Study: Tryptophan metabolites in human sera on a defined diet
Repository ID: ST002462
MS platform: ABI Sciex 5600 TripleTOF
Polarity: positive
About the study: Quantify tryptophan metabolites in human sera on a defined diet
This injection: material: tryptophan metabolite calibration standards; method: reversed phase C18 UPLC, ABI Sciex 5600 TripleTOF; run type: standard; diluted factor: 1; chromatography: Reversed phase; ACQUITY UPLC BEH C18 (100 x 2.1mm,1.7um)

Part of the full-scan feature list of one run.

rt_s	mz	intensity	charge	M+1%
14	200.097	2.2e2	-	-
16	278.943	1.8e2	-	-
16	172.997	1.6e2	-	-
16	207.047	1.6e2	-	-
16	194.139	1.5e2	-	-
16	223.194	1.1e2	-	-
16	211.169	1.1e2	-	-
16	253.210	1.1e2	-	-
16	230.129	9.7e1	-	-
16	227.166	9.1e1	-	-
16	215.225	8.1e1	-	-
16	185.210	6.8e1	-	-
16	117.066	6.1e1	-	-
21	239.115	8.1e1	-	-
23	158.134	8.9e1	-	-
23	227.226	4.7e1	-	-
25	135.008	2.2e2	-	-
25	195.139	1.5e2	-	-
25	464.498	1.3e2	-	-
25	368.350	1.0e2	-	-
25	167.122	1.0e2	-	-
25	180.085	9.3e1	-	-
25	128.120	5.1e1	-	-
28	186.170	9.2e1	-	-
28	159.060	6.6e1	-	-
28	126.103	5.9e1	-	-
30	373.147	1.4e2	-	-
32	141.111	8.5e1	-	-
32	138.069	7.9e1	-	-
32	131.942	5.6e1	-	-
35	225.937	1.7e2	-	-
35	161.114	1.5e2	-	-
35	185.143	9.7e1	-	-
35	209.141	9.3e1	-	-
35	130.020	8.5e1	-	-
35	135.094	7.9e1	-	-
35	206.972	6.1e1	-	-
37	125.998	1.9e2	-	-
37	219.924	1.8e2	-	-
37	149.968	1.4e2	-	-
37	162.989	1.2e2	-	-
37	201.910	1.2e2	-	-
37	183.127	9.6e1	-	-
39	82.020	1.0e2	-	-
39	115.017	1.0e2	-	-
39	200.150	7.3e1	-	-
42	168.084	7.7e1	-	-
42	234.892	6.6e1	-	-
44	157.080	9.0e1	-	-
46	139.052	1.2e2	-	-
46	100.120	1.1e2	-	-
46	210.962	9.2e1	-	-
46	125.073	8.6e1	-	-
46	184.119	7.5e1	-	-
46	125.108	7.5e1	-	-
48	243.914	2.2e2	-	-
48	148.057	2.0e2	-	-
48	146.947	2.0e2	-	-
48	236.203	1.9e2	-	-
48	145.048	1.8e2	-	-
48	224.095	1.8e2	-	-
48	244.991	1.7e2	-	-
48	381.328	1.7e2	-	-
48	129.067	1.6e2	-	-
48	279.191	1.6e2	-	-
48	181.140	1.5e2	-	-
48	90.515	1.5e2	-	-
48	160.000	1.5e2	-	-
48	132.016	1.5e2	-	-
48	172.010	1.5e2	-	-
48	327.116	1.4e2	-	-
48	253.937	1.3e2	-	-
48	138.001	1.3e2	-	-
48	367.347	1.2e2	-	-
48	166.104	1.2e2	-	-
48	159.129	1.1e2	-	-
48	104.961	1.0e2	-	-
48	80.030	8.1e1	-	-
48	129.965	6.4e1	-	-
51	179.125	1.2e2	-	-
51	125.978	1.2e2	-	-
51	133.041	1.1e2	-	-
51	371.363	1.0e2	-	-
51	242.284	9.6e1	-	-
51	94.073	7.8e1	-	-
51	165.111	7.1e1	-	-
51	167.126	6.4e1	-	-
51	76.045	5.8e1	-	-
53	122.976	1.9e2	-	-
53	270.310	1.5e2	-	-
53	155.124	1.4e2	-	-
53	84.952	1.4e2	-	-
53	178.142	1.3e2	-	-
53	116.984	1.3e2	-	-
53	109.074	1.2e2	-	-
53	218.128	1.2e2	-	-
53	242.916	1.2e2	-	-
53	219.133	1.1e2	-	-
53	105.965	1.1e2	-	-
53	174.131	9.7e1	-	-
53	108.091	9.6e1	-	-
53	100.048	8.6e1	-	-
53	88.083	8.5e1	-	-
53	160.114	8.3e1	-	-
53	133.943	8.1e1	-	-
53	174.002	7.6e1	-	-
53	81.039	5.9e1	-	-
55	181.111	1.7e2	-	-
55	181.000	1.7e2	-	-
55	113.143	1.7e2	-	-
55	245.918	1.3e2	-	-
55	130.086	8.8e1	-	-
55	79.005	6.6e1	-	-
55	156.120	6.2e1	-	-
55	261.180	6.0e1	-	-
55	108.971	5.9e1	-	-
55	268.135	5.5e1	-	-
58	197.932	2.0e2	-	-
58	197.982	2.0e2	-	-
58	109.038	1.9e2	-	-
58	239.116	1.8e2	-	-
58	223.933	1.7e2	-	-
58	206.972	1.4e2	-	-
58	276.942	1.3e2	-	-
58	103.047	1.3e2	-	-
58	115.097	1.2e2	-	-
58	153.143	1.2e2	-	-
58	99.126	1.2e2	-	-
58	95.057	1.0e2	-	-
58	349.332	1.0e2	-	-
58	123.092	8.2e1	-	-
58	185.141	7.4e1	-	-
60	137.003	8.3e1	-	-
60	131.941	4.7e1	-	-
62	140.084	2.2e2	-	-
62	260.919	2.0e2	-	-
62	154.103	1.8e2	-	-
62	213.947	1.7e2	-	-
62	206.011	1.7e2	-	-
62	155.018	1.5e2	-	-
62	281.085	1.3e2	-	-
62	215.224	1.3e2	-	-
62	132.114	9.0e1	-	-
62	119.965	9.0e1	-	-
62	119.098	8.1e1	-	-
62	146.973	7.2e1	-	-
65	117.066	5.4e1	-	-
67	138.068	2.0e2	-	-
67	121.077	2.0e2	-	-
67	114.065	1.9e2	-	-
67	255.263	1.8e2	-	-
67	107.058	1.7e2	-	-
67	85.108	1.5e2	-	-
67	93.078	1.3e2	-	-
67	147.060	1.1e2	-	-
67	147.039	9.6e1	-	-
69	131.965	1.7e2	-	-
69	153.106	6.9e1	-	-
69	82.021	6.4e1	-	-
71	65.997	2.0e2	-	-
71	223.194	8.3e1	-	-
76	243.994	1.6e2	-	-
76	239.171	9.8e1	-	-
76	244.991	8.6e1	-	-
76	156.082	8.3e1	-	-
81	188.111	8.4e1	-	-
83	56.946	5.7e1	-	-
85	144.974	1.4e2	-	-
85	229.242	1.2e2	-	-
85	194.141	1.2e2	-	-
85	70.997	6.3e1	-	-
85	111.090	5.7e1	-	-
85	79.004	5.0e1	-	-
88	133.943	7.4e1	-	-
88	160.112	6.1e1	-	-
92	355.115	2.1e2	-	-
92	367.346	1.8e2	-	-
92	200.097	1.3e2	-	-
92	209.963	1.1e2	-	-
92	102.022	9.8e1	-	-
92	100.048	6.3e1	-	-
94	354.368	2.1e2	-	-
94	138.069	1.8e2	-	-
94	341.139	1.8e2	-	-
94	247.922	1.5e2	-	-
94	211.168	1.5e2	-	-
94	183.121	1.4e2	-	-
94	243.996	1.4e2	-	-
94	147.058	1.2e2	-	-
94	111.126	1.2e2	-	-
94	83.946	1.2e2	-	-
94	198.098	1.1e2	-	-
94	174.131	1.0e2	-	-
94	186.135	9.4e1	-	-
94	108.055	9.3e1	-	-
94	219.922	8.4e1	-	-
94	169.212	8.4e1	-	-
94	175.132	8.1e1	-	-
94	140.975	6.7e1	-	-
94	133.113	6.5e1	-	-
